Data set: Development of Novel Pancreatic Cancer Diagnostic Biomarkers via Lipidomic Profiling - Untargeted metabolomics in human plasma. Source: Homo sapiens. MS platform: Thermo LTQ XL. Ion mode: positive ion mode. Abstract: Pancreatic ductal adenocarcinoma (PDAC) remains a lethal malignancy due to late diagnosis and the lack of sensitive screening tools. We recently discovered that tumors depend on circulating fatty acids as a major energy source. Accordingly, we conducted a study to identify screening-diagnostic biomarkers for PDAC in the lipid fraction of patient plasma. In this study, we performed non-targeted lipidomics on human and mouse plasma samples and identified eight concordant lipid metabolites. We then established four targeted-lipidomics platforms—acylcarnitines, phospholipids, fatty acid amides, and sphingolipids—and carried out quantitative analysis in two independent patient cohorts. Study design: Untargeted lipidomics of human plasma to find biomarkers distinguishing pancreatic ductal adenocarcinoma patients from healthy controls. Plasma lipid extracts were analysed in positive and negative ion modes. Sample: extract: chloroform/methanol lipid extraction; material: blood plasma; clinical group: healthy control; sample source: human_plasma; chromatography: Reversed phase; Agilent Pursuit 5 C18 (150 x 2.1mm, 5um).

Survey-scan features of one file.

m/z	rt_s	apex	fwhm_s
391.283	529	6.9e5	44
199.168	529	4.3e5	4
301.140	532	7.7e6	28
309.202	532	5.9e5	16
157.083	532	5.6e5	11
281.171	532	1.5e6	29
83.046	534	5.9e5	11
463.446	539	5.5e6	9
787.667	541	4.0e5	9
813.682	544	5.8e5	12
260.192	548	3.2e5	3
122.125	560	4.7e5	28
199.168	574	4.1e5	26
258.278	591	2.3e6	100
199.168	598	4.2e5	8
536.575	600	1.3e6	12
122.125	602	5.5e5	6
205.085	605	2.0e6	493
287.313	607	1.1e6	37
391.283	607	8.2e5	488
149.023	609	1.9e6	488
83.046	632	4.0e5	4
199.169	645	4.5e5	80
413.265	656	4.8e5	5
122.125	663	5.3e5	75
279.158	663	1.0e7	490
287.313	663	7.2e5	9
280.161	665	1.7e6	489
287.298	666	6.9e5	5
287.313	670	6.5e5	5
304.248	674	4.4e5	4
260.193	675	3.6e5	4
287.282	679	5.8e5	2
287.296	683	6.2e5	4
413.265	685	3.8e5	5
122.125	690	4.6e5	22
260.192	696	3.3e5	5
287.312	712	7.4e5	6
413.265	712	4.2e5	40
287.300	713	7.8e5	4
